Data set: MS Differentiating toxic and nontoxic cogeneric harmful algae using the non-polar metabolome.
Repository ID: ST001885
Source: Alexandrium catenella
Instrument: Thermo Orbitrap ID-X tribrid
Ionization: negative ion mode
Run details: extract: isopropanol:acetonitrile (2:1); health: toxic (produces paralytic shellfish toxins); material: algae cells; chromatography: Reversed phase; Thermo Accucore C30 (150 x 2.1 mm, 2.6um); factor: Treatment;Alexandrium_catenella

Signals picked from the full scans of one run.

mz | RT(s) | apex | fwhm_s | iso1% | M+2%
341.004 | 137 | 1.4e5 | 8 | - | -
814.496 | 137 | 1.1e5 | 6 | - | -
803.472 | 137 | 1.0e5 | 3 | 69 | -
565.011 | 137 | 9.1e4 | 13 | - | -
913.458 | 137 | 8.9e4 | 3 | - | -
685.417 | 137 | 8.4e4 | 6 | - | -
515.016 | 137 | 8.2e4 | 9 | - | -
341.145 | 137 | 7.9e4 | 14 | - | -
989.549 | 138 | 4.0e5 | 5 | 57 | -
379.234 | 138 | 2.7e5 | 3 | - | -
1034.542 | 138 | 1.8e5 | 9 | - | -
953.145 | 138 | 1.6e5 | 2 | - | -
471.333 | 138 | 1.5e5 | 4 | - | -
729.491 | 138 | 1.4e5 | 3 | - | -
864.548 | 138 | 1.3e5 | 18 | - | -
907.510 | 138 | 1.3e5 | 6 | - | -
702.480 | 138 | 1.1e5 | 2 | - | -
333.229 | 138 | 1.1e5 | 3 | - | -
437.364 | 138 | 1.1e5 | 4 | - | -
1473.873 | 138 | 9.1e4 | 2 | 76 | -
693.435 | 138 | 8.7e4 | 3 | - | -
236.996 | 138 | 8.3e4 | 4 | - | -
829.475 | 139 | 4.8e5 | 9 | 79 | 21
884.530 | 139 | 2.0e5 | 3 | 39 | -
789.456 | 139 | 1.7e5 | 4 | 40 | -
835.489 | 139 | 1.7e5 | 3 | - | -
655.338 | 139 | 1.6e5 | 3 | - | -
776.413 | 139 | 1.1e5 | 3 | - | -
1358.930 | 139 | 1.1e5 | 2 | - | -
513.020 | 139 | 8.1e4 | 5 | - | -
427.158 | 139 | 4.7e5 | 3 | 19 | -
1213.722 | 139 | 4.0e5 | 3 | 128 | -
977.143 | 139 | 3.7e5 | 3 | 106 | -
1455.424 | 139 | 2.7e5 | 3 | 65 | -
449.312 | 139 | 2.2e5 | 4 | - | -
1117.673 | 139 | 2.2e5 | 3 | 115 | -
717.937 | 139 | 9.3e4 | 4 | - | -
779.438 | 139 | 8.4e4 | 7 | - | -
875.520 | 140 | 4.6e5 | 4 | 58 | 14
720.445 | 140 | 3.6e5 | 5 | - | -
174.829 | 140 | 2.3e5 | 4 | - | -
381.337 | 140 | 2.3e5 | 3 | - | -
327.127 | 140 | 2.2e5 | 3 | - | -
591.357 | 140 | 1.8e5 | 5 | - | -
787.477 | 140 | 1.4e5 | 3 | - | -
977.658 | 140 | 1.2e5 | 3 | - | -
1109.675 | 140 | 1.1e5 | 3 | 154 | -
399.009 | 140 | 9.8e4 | 14 | - | -
1022.569 | 140 | 9.3e4 | 4 | - | -
1132.691 | 140 | 7.7e4 | 3 | - | -
352.285 | 140 | 3.8e5 | 6 | 25 | -
787.573 | 140 | 3.0e5 | 3 | 53 | -
411.359 | 140 | 3.0e5 | 3 | 27 | -
172.832 | 140 | 2.4e5 | 3 | - | -
890.564 | 140 | 2.4e5 | 11 | - | -
231.932 | 140 | 2.1e5 | 6 | - | -
1205.723 | 140 | 2.0e5 | 3 | 119 | -
174.827 | 140 | 1.6e5 | 4 | - | -
200.859 | 140 | 1.4e5 | 7 | - | -
487.020 | 140 | 1.1e5 | 4 | - | -
512.360 | 140 | 1.0e5 | 3 | - | -
176.826 | 140 | 8.3e4 | 4 | - | -
463.023 | 141 | 8.9e4 | 7 | - | -
894.541 | 141 | 4.6e5 | 11 | 52 | -
954.632 | 141 | 2.5e5 | 4 | 64 | -
847.543 | 141 | 1.6e5 | 4 | - | -
936.606 | 141 | 1.2e5 | 3 | - | -
455.386 | 141 | 9.6e4 | 9 | - | -
1002.617 | 142 | 3.4e5 | 4 | 68 | -
995.520 | 142 | 1.4e5 | 3 | - | -
469.030 | 142 | 1.0e5 | 15 | - | -
1157.740 | 142 | 3.4e5 | 3 | 125 | -
438.267 | 142 | 2.1e5 | 2 | - | -
839.564 | 142 | 1.8e5 | 5 | 45 | -
519.298 | 142 | 1.5e5 | 2 | - | -
455.317 | 142 | 1.4e5 | 4 | - | -
891.567 | 142 | 1.2e5 | 11 | - | -
862.460 | 142 | 1.1e5 | 4 | - | -
295.228 | 142 | 7.9e4 | 4 | - | -
349.241 | 143 | 4.1e5 | 3 | - | -
377.268 | 143 | 2.9e5 | 6 | - | -
505.337 | 143 | 2.4e5 | 3 | - | -
421.275 | 143 | 2.3e5 | 6 | - | -
353.142 | 143 | 2.2e5 | 3 | - | -
429.286 | 143 | 2.0e5 | 3 | - | -
861.420 | 143 | 1.7e5 | 9 | 46 | 30
894.595 | 143 | 1.6e5 | 3 | 53 | -
866.510 | 143 | 1.6e5 | 5 | 42 | -
455.411 | 143 | 1.1e5 | 5 | - | -
856.494 | 144 | 4.4e5 | 7 | 59 | -
156.981 | 144 | 4.3e5 | 6 | - | -
297.244 | 144 | 3.3e5 | 3 | - | -
455.302 | 144 | 3.3e5 | 2 | - | -
853.476 | 144 | 3.2e5 | 5 | 50 | -
889.499 | 144 | 3.0e5 | 6 | 40 | -
451.380 | 144 | 2.9e5 | 3 | - | -
293.176 | 144 | 2.7e5 | 7 | - | -
481.300 | 144 | 2.2e5 | 3 | - | -
837.537 | 144 | 2.2e5 | 3 | 69 | -
735.520 | 144 | 2.0e5 | 4 | - | -
453.395 | 144 | 1.9e5 | 7 | - | -
160.974 | 144 | 1.9e5 | 7 | - | -
509.362 | 144 | 1.8e5 | 2 | - | -
431.332 | 144 | 1.7e5 | 3 | - | -
443.302 | 144 | 1.7e5 | 3 | - | -
788.430 | 144 | 1.6e5 | 4 | - | -
783.426 | 144 | 1.6e5 | 4 | - | -
909.526 | 144 | 1.6e5 | 4 | - | -
379.285 | 144 | 1.4e5 | 2 | - | -
967.161 | 144 | 1.4e5 | 3 | - | -
765.446 | 144 | 1.2e5 | 2 | - | -
391.252 | 144 | 1.2e5 | 2 | - | -
805.488 | 144 | 1.2e5 | 2 | - | -
255.233 | 144 | 1.2e5 | 4 | - | -
965.552 | 144 | 1.1e5 | 4 | - | -
465.336 | 144 | 1.1e5 | 5 | - | -
859.560 | 144 | 8.7e4 | 4 | - | -
449.328 | 144 | 8.1e4 | 4 | - | -
430.195 | 144 | 4.6e5 | 4 | 46 | -
457.333 | 144 | 4.6e5 | 3 | - | -
427.201 | 144 | 3.3e5 | 4 | - | -
831.458 | 144 | 3.3e5 | 3 | - | -
997.810 | 144 | 3.2e5 | 3 | 99 | -
299.259 | 144 | 2.9e5 | 3 | - | -
785.426 | 144 | 2.9e5 | 3 | - | -
573.310 | 144 | 2.7e5 | 3 | - | -
830.478 | 144 | 2.6e5 | 7 | - | -
951.494 | 144 | 2.5e5 | 3 | 63 | -
786.428 | 144 | 2.5e5 | 3 | - | -
831.503 | 144 | 2.4e5 | 3 | - | -
845.527 | 144 | 2.3e5 | 3 | 63 | -
856.580 | 144 | 2.3e5 | 4 | 38 | -
757.420 | 144 | 2.2e5 | 2 | - | -
783.457 | 144 | 2.0e5 | 3 | - | -
829.397 | 144 | 1.9e5 | 3 | - | -
869.473 | 144 | 1.9e5 | 5 | - | -
585.364 | 144 | 1.6e5 | 5 | - | -
685.466 | 144 | 1.6e5 | 3 | - | -
475.344 | 144 | 1.5e5 | 3 | - | -
597.413 | 144 | 1.5e5 | 4 | - | -
883.510 | 144 | 1.4e5 | 2 | - | -
909.481 | 144 | 1.4e5 | 3 | - | -
582.794 | 144 | 1.4e5 | 2 | - | -
913.500 | 144 | 1.3e5 | 4 | - | -
339.199 | 144 | 1.3e5 | 4 | - | -
716.477 | 144 | 1.3e5 | 4 | - | -
825.480 | 144 | 1.1e5 | 5 | - | -
479.411 | 144 | 1.0e5 | 2 | - | -
463.343 | 144 | 1.0e5 | 4 | - | -
851.528 | 144 | 9.4e4 | 5 | - | -
401.005 | 144 | 8.7e4 | 17 | - | -
858.510 | 145 | 4.2e5 | 6 | - | -
921.525 | 145 | 3.7e5 | 4 | 44 | -
784.427 | 145 | 3.5e5 | 4 | - | -
803.508 | 145 | 3.0e5 | 3 | 49 | -
885.010 | 145 | 2.9e5 | 4 | - | -
325.184 | 145 | 2.8e5 | 4 | - | -
786.387 | 145 | 2.8e5 | 2 | - | -
707.420 | 145 | 2.6e5 | 4 | 48 | -
847.488 | 145 | 2.1e5 | 3 | 59 | -
285.244 | 145 | 2.0e5 | 4 | - | -
789.428 | 145 | 2.0e5 | 3 | - | -
967.568 | 145 | 1.9e5 | 4 | - | -
781.428 | 145 | 1.8e5 | 3 | - | -
413.247 | 145 | 1.7e5 | 3 | - | -
881.450 | 145 | 1.7e5 | 3 | - | -
884.510 | 145 | 1.6e5 | 4 | - | -
861.456 | 145 | 1.6e5 | 5 | - | -
311.169 | 145 | 1.4e5 | 2 | - | -
779.462 | 145 | 1.4e5 | 4 | - | -
567.462 | 145 | 1.4e5 | 4 | - | -
738.464 | 145 | 1.4e5 | 2 | - | -
1333.809 | 145 | 1.3e5 | 3 | - | -
433.332 | 145 | 1.2e5 | 2 | - | -
723.415 | 145 | 1.0e5 | 3 | - | -
807.452 | 145 | 9.9e4 | 6 | - | -
862.569 | 145 | 9.5e4 | 11 | - | -
405.301 | 145 | 9.3e4 | 5 | - | -
905.530 | 145 | 8.7e4 | 3 | - | -
787.427 | 145 | 4.0e5 | 4 | - | -
173.435 | 145 | 2.6e5 | 8 | - | -
1008.606 | 145 | 2.4e5 | 6 | 59 | -
481.333 | 145 | 2.0e5 | 3 | - | -
1030.638 | 145 | 1.8e5 | 3 | 127 | -
877.499 | 145 | 1.7e5 | 4 | - | -
542.747 | 145 | 1.3e5 | 4 | - | -
992.611 | 145 | 1.2e5 | 5 | - | -
826.533 | 145 | 1.1e5 | 5 | - | -
1765.952 | 145 | 1.0e5 | 22 | - | -
750.410 | 145 | 9.9e4 | 3 | - | -
477.359 | 145 | 9.6e4 | 3 | - | -
843.565 | 145 | 9.5e4 | 3 | - | -
473.005 | 145 | 9.0e4 | 15 | - | -
714.462 | 146 | 4.2e5 | 3 | 32 | -
874.518 | 146 | 3.8e5 | 3 | - | -
379.158 | 146 | 3.5e5 | 3 | - | -
552.392 | 146 | 3.5e5 | 3 | - | -
693.548 | 146 | 3.3e5 | 2 | 46 | -
973.516 | 146 | 3.0e5 | 3 | 37 | -
685.435 | 146 | 2.9e5 | 4 | - | -
682.436 | 146 | 2.7e5 | 2 | - | -
892.580 | 146 | 2.7e5 | 9 | 64 | -
590.369 | 146 | 2.6e5 | 2 | - | -
829.524 | 146 | 2.4e5 | 5 | - | -
812.522 | 146 | 2.1e5 | 7 | 50 | -
542.363 | 146 | 2.0e5 | 3 | - | -
869.575 | 146 | 1.9e5 | 4 | - | -
1792.006 | 146 | 1.4e5 | 4 | 108 | -
812.403 | 146 | 1.2e5 | 4 | - | -
893.540 | 146 | 1.2e5 | 4 | - | -
403.001 | 146 | 1.1e5 | 8 | - | -
156.066 | 146 | 1.0e5 | 44 | - | -
665.355 | 146 | 1.0e5 | 6 | - | -
473.328 | 146 | 9.9e4 | 6 | - | -
701.429 | 146 | 9.6e4 | 6 | - | -
455.192 | 146 | 9.5e4 | 4 | - | -
397.275 | 146 | 9.1e4 | 8 | - | -
471.333 | 146 | 9.1e4 | 6 | - | -
861.505 | 146 | 8.7e4 | 5 | - | -
609.491 | 146 | 8.1e4 | 4 | - | -
825.501 | 146 | 8.0e4 | 5 | - | -
953.532 | 146 | 4.4e5 | 3 | 75 | 25
1251.825 | 146 | 3.3e5 | 3 | 98 | 32
909.578 | 146 | 2.7e5 | 6 | - | -
1297.623 | 146 | 2.6e5 | 4 | 52 | -
811.508 | 146 | 2.6e5 | 6 | 68 | -
1018.547 | 146 | 2.1e5 | 4 | - | -
509.422 | 146 | 1.7e5 | 8 | - | -
618.364 | 146 | 1.7e5 | 3 | - | -
1582.103 | 146 | 1.6e5 | 3 | 99 | -
981.177 | 146 | 1.3e5 | 3 | - | -
428.270 | 146 | 1.2e5 | 8 | - | -
976.586 | 146 | 1.2e5 | 3 | - | -
441.370 | 146 | 1.2e5 | 4 | - | -
859.512 | 146 | 1.1e5 | 4 | - | -
755.381 | 146 | 9.5e4 | 4 | - | -
533.006 | 146 | 8.7e4 | 6 | - | -
734.394 | 147 | 4.8e5 | 3 | 46 | 34
429.267 | 147 | 4.6e5 | 8 | - | -
746.470 | 147 | 3.4e5 | 3 | 54 | -
972.582 | 147 | 3.1e5 | 3 | 51 | 33
883.591 | 147 | 1.8e5 | 4 | 65 | -
475.358 | 147 | 1.6e5 | 3 | - | -
226.995 | 147 | 1.3e5 | 7 | - | -
810.574 | 147 | 1.1e5 | 3 | - | -
381.280 | 147 | 1.1e5 | 3 | - | -
849.501 | 147 | 1.0e5 | 6 | - | -
402.271 | 147 | 1.0e5 | 8 | - | -
415.021 | 147 | 8.2e4 | 12 | - | -
403.267 | 147 | 4.2e5 | 4 | - | -
455.014 | 147 | 1.5e5 | 10 | - | -
621.377 | 147 | 1.3e5 | 4 | - | -
937.608 | 147 | 1.3e5 | 7 | - | -
867.559 | 147 | 1.2e5 | 6 | - | -
449.270 | 147 | 1.1e5 | 3 | - | -
1729.038 | 147 | 1.0e5 | 4 | - | -
176.998 | 147 | 8.4e4 | 10 | - | -
746.542 | 147 | 7.8e4 | 3 | - | -
825.444 | 148 | 3.7e5 | 4 | 50 | -
908.575 | 148 | 3.7e5 | 8 | - | -
868.522 | 148 | 2.7e5 | 3 | 48 | -
1071.550 | 148 | 2.3e5 | 3 | - | -
970.627 | 148 | 2.3e5 | 4 | 63 | -
710.425 | 148 | 2.3e5 | 4 | - | -
827.517 | 148 | 1.5e5 | 4 | 54 | -
323.013 | 148 | 1.3e5 | 13 | - | -
975.582 | 148 | 1.2e5 | 6 | - | -
853.544 | 148 | 9.1e4 | 4 | - | -
910.569 | 148 | 8.4e4 | 2 | - | -
835.521 | 148 | 8.3e4 | 7 | - | -
383.014 | 148 | 8.2e4 | 11 | - | -
451.039 | 148 | 8.0e4 | 13 | - | -
268.986 | 148 | 7.8e4 | 8 | - | -
665.406 | 148 | 2.0e5 | 5 | - | -
695.453 | 148 | 1.7e5 | 3 | - | -
1265.982 | 148 | 1.1e5 | 7 | - | -
441.203 | 148 | 1.1e5 | 3 | - | -
878.503 | 148 | 1.0e5 | 3 | - | -
358.994 | 148 | 1.0e5 | 7 | - | -
758.424 | 148 | 9.6e4 | 4 | - | -
332.998 | 148 | 9.5e4 | 7 | - | -
369.035 | 148 | 8.4e4 | 8 | - | -
583.038 | 148 | 8.0e4 | 6 | - | -
561.036 | 148 | 8.0e4 | 7 | - | -
262.995 | 148 | 7.7e4 | 5 | - | -
905.579 | 149 | 3.5e5 | 3 | 63 | -
830.543 | 149 | 3.4e5 | 4 | 59 | -
701.402 | 149 | 3.2e5 | 4 | 40 | -
936.606 | 149 | 2.3e5 | 4 | - | -
929.360 | 149 | 2.0e5 | 3 | 62 | -
842.528 | 149 | 1.8e5 | 5 | 56 | -
930.575 | 149 | 1.6e5 | 3 | - | -
778.496 | 149 | 1.3e5 | 2 | - | -
487.020 | 149 | 1.1e5 | 10 | - | -
623.142 | 149 | 9.4e4 | 3 | - | -
501.036 | 149 | 9.2e4 | 6 | - | -
305.023 | 149 | 8.9e4 | 8 | - | -
300.992 | 149 | 8.0e4 | 8 | - | -
789.493 | 150 | 2.4e5 | 3 | 52 | -
1135.570 | 150 | 1.8e5 | 4 | 65 | -
845.472 | 150 | 1.8e5 | 7 | - | -
345.104 | 150 | 1.6e5 | 9 | - | -
683.416 | 150 | 1.3e5 | 7 | - | -
276.992 | 150 | 1.2e5 | 8 | - | -
241.011 | 150 | 1.1e5 | 7 | - | -
872.574 | 150 | 1.1e5 | 12 | - | -
913.601 | 150 | 1.1e5 | 2 | - | -
250.995 | 150 | 1.0e5 | 7 | - | -
671.412 | 150 | 9.3e4 | 2 | - | -
579.027 | 150 | 8.9e4 | 11 | - | -
320.998 | 150 | 8.3e4 | 7 | - | -
613.395 | 150 | 7.9e4 | 6 | - | -
595.421 | 150 | 3.3e5 | 4 | 41 | -
808.477 | 150 | 2.0e5 | 3 | 54 | 30
469.333 | 150 | 1.1e5 | 5 | - | -
916.541 | 150 | 1.0e5 | 3 | - | -
485.349 | 150 | 1.0e5 | 4 | - | -
1299.635 | 150 | 9.9e4 | 6 | - | -
683.391 | 150 | 9.7e4 | 3 | 46 | -
337.029 | 150 | 9.4e4 | 28 | - | -
856.437 | 150 | 9.0e4 | 3 | - | -
657.375 | 150 | 8.9e4 | 7 | - | -
465.018 | 150 | 8.4e4 | 8 | - | -
524.278 | 150 | 8.3e4 | 2 | - | -
757.420 | 151 | 2.4e5 | 4 | - | -
742.444 | 151 | 2.3e5 | 3 | 51 | -
513.381 | 151 | 2.1e5 | 4 | - | -
659.391 | 151 | 1.9e5 | 4 | 42 | -
657.354 | 151 | 1.9e5 | 3 | 29 | -
744.454 | 151 | 1.4e5 | 5 | - | -
519.027 | 151 | 8.7e4 | 8 | - | -
815.508 | 151 | 4.1e5 | 3 | 51 | -
481.427 | 151 | 1.6e5 | 6 | 35 | -
391.001 | 151 | 1.3e5 | 9 | - | -
469.030 | 151 | 1.1e5 | 12 | - | -
311.259 | 151 | 1.1e5 | 6 | - | -
419.032 | 151 | 1.0e5 | 7 | - | -
273.017 | 151 | 8.8e4 | 9 | - | -
865.509 | 152 | 4.4e5 | 4 | 58 | 30
537.323 | 152 | 2.7e5 | 4 | 34 | -
327.290 | 152 | 1.9e5 | 3 | - | -
1365.976 | 152 | 1.6e5 | 53 | - | -
1109.170 | 152 | 1.4e5 | 3 | 55 | -
683.370 | 152 | 1.3e5 | 3 | - | -
995.193 | 152 | 1.2e5 | 4 | - | -
605.309 | 152 | 9.6e4 | 3 | - | -
435.007 | 152 | 8.6e4 | 13 | - | -
242.987 | 152 | 8.2e4 | 8 | - | -
709.394 | 152 | 3.4e5 | 3 | 46 | 38
488.266 | 152 | 2.5e5 | 4 | 33 | -
847.594 | 152 | 2.1e5 | 3 | 40 | -
1137.585 | 152 | 1.4e5 | 4 | 73 | -
819.490 | 152 | 1.3e5 | 4 | - | -
423.007 | 152 | 1.1e5 | 18 | - | -
192.989 | 152 | 1.1e5 | 9 | - | -
840.442 | 152 | 1.1e5 | 3 | 80 | -
819.503 | 152 | 8.5e4 | 5 | - | -
433.012 | 152 | 8.5e4 | 13 | - | -
471.312 | 152 | 8.5e4 | 3 | - | -
831.504 | 152 | 8.4e4 | 3 | - | -
772.454 | 153 | 3.4e5 | 4 | 44 | -
877.588 | 153 | 2.7e5 | 4 | 24 | -
655.443 | 153 | 2.4e5 | 3 | 43 | -
855.596 | 153 | 2.0e5 | 4 | - | -
521.328 | 153 | 1.7e5 | 4 | 36 | -
641.107 | 153 | 1.3e5 | 3 | - | -
909.520 | 153 | 1.2e5 | 3 | - | -
841.580 | 153 | 9.8e4 | 7 | - | -
874.569 | 153 | 8.3e4 | 5 | - | -
961.518 | 153 | 1.7e5 | 3 | 62 | -
727.418 | 153 | 1.4e5 | 6 | - | -
643.406 | 153 | 9.7e4 | 2 | - | -
499.365 | 154 | 3.5e5 | 4 | 27 | -
836.590 | 154 | 1.9e5 | 4 | 62 | -
1972.035 | 154 | 8.7e4 | 4 | - | -
595.494 | 154 | 8.4e4 | 2 | - | -
895.551 | 155 | 2.6e5 | 2 | 67 | 41
675.424 | 155 | 2.1e5 | 3 | 55 | 32
666.495 | 155 | 1.6e5 | 4 | 57 | -
673.417 | 155 | 1.2e5 | 3 | - | -
497.422 | 155 | 1.2e5 | 4 | - | -
684.451 | 155 | 1.0e5 | 3 | - | -
865.544 | 155 | 8.6e4 | 3 | - | -
655.421 | 155 | 4.1e5 | 3 | - | -
829.475 | 155 | 2.5e5 | 4 | 60 | -
574.414 | 155 | 2.5e5 | 3 | - | -
173.436 | 155 | 2.4e5 | 3 | - | -
941.556 | 155 | 2.3e5 | 4 | 70 | -
505.337 | 155 | 2.1e5 | 6 | - | -
968.572 | 155 | 1.8e5 | 3 | - | -
425.306 | 155 | 1.7e5 | 4 | - | -
772.558 | 155 | 1.7e5 | 4 | 48 | -
839.564 | 155 | 1.6e5 | 4 | 70 | -
1740.040 | 155 | 1.6e5 | 3 | 76 | -
709.432 | 155 | 1.5e5 | 5 | 61 | -
911.585 | 155 | 1.5e5 | 3 | 41 | -
1091.578 | 155 | 1.4e5 | 3 | 72 | -
299.259 | 155 | 1.4e5 | 4 | - | -
671.328 | 155 | 1.2e5 | 3 | - | -
795.436 | 155 | 1.2e5 | 5 | - | -
